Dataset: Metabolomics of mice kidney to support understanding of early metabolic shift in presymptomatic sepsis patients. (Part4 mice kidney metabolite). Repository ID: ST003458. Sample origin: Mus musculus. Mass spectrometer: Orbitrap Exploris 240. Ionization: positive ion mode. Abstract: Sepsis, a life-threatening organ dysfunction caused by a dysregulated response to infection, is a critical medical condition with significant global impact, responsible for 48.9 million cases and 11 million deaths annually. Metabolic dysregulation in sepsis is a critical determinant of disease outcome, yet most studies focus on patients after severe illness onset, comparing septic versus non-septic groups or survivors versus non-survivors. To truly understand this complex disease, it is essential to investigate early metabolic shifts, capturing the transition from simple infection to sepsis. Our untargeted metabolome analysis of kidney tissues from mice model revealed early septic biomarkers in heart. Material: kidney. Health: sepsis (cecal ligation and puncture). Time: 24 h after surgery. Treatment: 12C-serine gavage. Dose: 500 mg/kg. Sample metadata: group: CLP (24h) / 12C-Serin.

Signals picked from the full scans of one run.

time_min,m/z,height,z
5.74,373.281,2.4e6,1
5.74,225.121,1.4e6,-
5.74,398.222,1.1e6,2
5.74,599.677,1.1e6,3
5.74,104.071,8.1e5,-
5.74,654.030,7.2e5,3
5.74,371.266,5.1e5,-
5.74,406.274,4.7e5,-
5.74,444.242,4.3e5,2
5.74,375.224,4.2e5,-
5.74,275.160,4.1e5,-
5.75,268.127,1.4e6,-
5.75,535.327,1.2e6,2
5.75,714.488,1.2e6,1
5.75,317.161,1.1e6,-
5.75,229.118,9.8e5,-
5.75,256.850,6.6e5,-
5.75,161.071,6.5e5,-
5.75,603.799,5.2e5,2
5.75,624.298,4.8e5,-
5.75,416.287,4.8e5,-
5.75,228.134,4.4e5,-
5.75,312.203,4.4e5,2
5.75,427.230,4.1e5,-
5.75,563.298,4.0e5,-
5.75,601.355,3.7e5,-
5.75,395.229,3.7e5,-
5.75,448.260,3.7e5,-
5.76,380.193,2.3e6,2
5.76,442.267,2.3e6,2
5.76,585.810,2.2e6,2
5.76,883.528,1.9e6,2
5.76,442.518,1.5e6,-
5.76,607.327,1.4e6,3
5.76,596.682,1.1e6,3
5.76,421.254,1.1e6,2
5.76,552.966,8.2e5,3
5.76,402.271,6.3e5,1
5.76,485.235,5.4e5,-
5.76,601.669,4.9e5,3
5.76,432.282,4.5e5,-
5.76,456.293,4.2e5,-
5.76,65.559,4.1e5,-
5.77,281.150,2.6e6,1
5.77,361.245,1.8e6,-
5.77,504.282,1.3e6,1
5.77,474.258,1.1e6,2
5.77,430.230,7.2e5,2
5.77,638.799,6.2e5,2
5.77,372.170,4.8e5,-
5.77,494.768,4.6e5,-
5.77,505.256,4.0e5,-
5.77,349.240,3.7e5,-
5.77,162.076,3.5e5,-
5.77,457.240,3.5e5,-
5.78,279.134,2.7e6,1
5.78,473.308,2.4e6,1
5.78,401.287,2.0e6,-
5.78,359.240,1.8e6,-
5.78,412.219,9.3e5,-
5.78,334.217,9.1e5,-
5.78,500.823,7.4e5,-
5.78,444.215,7.2e5,2
5.78,405.745,6.8e5,-
5.78,283.126,6.7e5,-
5.78,599.995,5.9e5,3
5.78,563.839,5.4e5,-
5.78,521.259,5.0e5,2
5.78,304.187,4.7e5,-
5.78,392.743,4.1e5,-
5.78,480.255,3.8e5,-
5.78,606.316,3.5e5,2
5.78,359.229,3.5e5,-
5.79,282.142,2.7e6,1
5.79,258.074,1.6e6,-
5.79,415.737,1.0e6,2
5.79,423.224,8.7e5,1
5.79,290.171,8.5e5,-
5.79,482.764,6.5e5,2
5.79,393.225,5.8e5,-
5.79,428.287,5.7e5,-
5.79,422.246,5.7e5,-
5.79,382.197,5.5e5,-
5.79,446.272,5.5e5,1
5.79,312.153,4.2e5,-
5.80,90.055,2.2e6,-
5.80,184.097,1.1e6,-
5.80,456.234,1.0e6,-
5.80,494.297,8.5e5,-
5.80,501.253,7.4e5,-
5.80,240.079,7.3e5,-
5.80,558.288,6.1e5,-
5.80,450.767,5.9e5,2
5.80,693.355,5.8e5,2
5.80,580.346,5.0e5,2
5.80,644.828,4.2e5,-
5.80,269.159,3.7e5,-
5.80,352.187,3.6e5,-
5.81,516.755,2.3e6,2
5.81,618.365,1.6e6,3
5.81,542.337,6.6e5,3
5.81,333.156,6.6e5,-
5.81,384.115,6.4e5,-
5.81,721.866,5.8e5,2
5.81,419.734,4.5e5,2
5.81,554.626,4.4e5,3
5.81,468.275,4.2e5,-
5.81,259.105,3.7e5,-
5.81,379.197,3.6e5,-
5.82,331.198,2.0e6,1
5.82,437.251,1.2e6,1
5.82,136.076,1.1e6,-
5.82,544.255,1.1e6,-
5.82,569.797,9.4e5,2
5.82,414.253,8.8e5,2
5.82,353.180,7.1e5,-
5.82,272.202,6.2e5,-
5.82,375.260,5.3e5,-
5.82,381.206,5.1e5,-
5.82,104.053,5.1e5,-
5.82,206.139,4.8e5,-
5.82,137.060,4.7e5,-
5.82,380.201,4.4e5,-
5.82,350.174,4.3e5,-
5.83,613.033,2.1e6,3
5.83,360.214,1.8e6,1
5.83,288.192,1.8e6,1
5.83,297.145,1.6e6,-
5.83,430.278,1.4e6,1
5.83,404.193,1.4e6,-
5.83,550.657,1.2e6,3
5.83,340.150,8.0e5,-
5.83,362.132,6.9e5,-
5.83,104.071,6.9e5,-
5.83,562.789,6.7e5,2
5.83,629.844,5.8e5,2
5.83,213.160,4.9e5,-
5.85,132.102,2.3e6,-
5.85,247.129,1.5e6,-
5.85,466.235,1.2e6,2
5.85,143.118,1.2e6,-
5.85,372.224,1.1e6,-
5.85,254.094,7.9e5,-
5.85,373.280,6.6e5,-
5.85,497.772,6.2e5,-
5.85,211.105,6.1e5,-
5.85,476.266,5.8e5,-
5.85,861.432,5.5e5,-
5.85,324.156,4.9e5,-
5.85,743.442,4.8e5,-
5.85,520.276,4.6e5,3
5.85,410.211,4.5e5,-
5.85,361.207,4.4e5,-
5.85,529.382,4.0e5,-
5.86,501.314,2.1e6,1
5.86,120.081,1.8e6,-
5.86,523.257,1.7e6,2
5.86,373.256,1.5e6,1
5.86,568.809,1.1e6,2
5.86,416.287,1.0e6,-
5.86,549.309,9.4e5,2
5.86,322.143,8.9e5,-
5.86,345.212,8.2e5,-
5.86,245.090,8.0e5,-
5.86,265.195,6.9e5,2
5.86,382.245,5.6e5,-
5.86,513.642,5.1e5,3
5.86,614.830,5.0e5,2
5.86,480.968,4.5e5,-
5.86,300.155,4.2e5,-
5.86,500.233,4.2e5,-
5.86,720.950,4.2e5,2
5.86,346.197,4.1e5,-
5.86,389.251,3.7e5,-
5.87,157.133,2.8e6,-
5.87,427.253,1.8e6,1
5.87,274.176,1.7e6,1
5.87,185.128,1.5e6,-
5.87,299.190,1.0e6,-
5.87,642.044,9.4e5,3
5.87,477.772,8.2e5,2
5.87,544.765,7.8e5,2
5.87,423.236,5.4e5,-
5.87,320.164,4.9e5,-
5.87,241.095,4.5e5,-
5.87,478.251,4.2e5,-
5.87,373.244,4.0e5,-
5.87,597.372,3.8e5,-
5.87,204.136,3.8e5,-
5.87,303.064,3.6e5,-
5.88,585.851,2.1e6,2
5.88,87.044,1.4e6,-
5.88,401.287,9.3e5,1
5.88,584.339,8.7e5,3
5.88,101.023,7.7e5,-
5.88,133.049,7.4e5,-
5.88,423.579,6.3e5,-
5.88,550.807,5.6e5,-
5.88,559.345,5.5e5,1
5.88,155.031,4.3e5,-
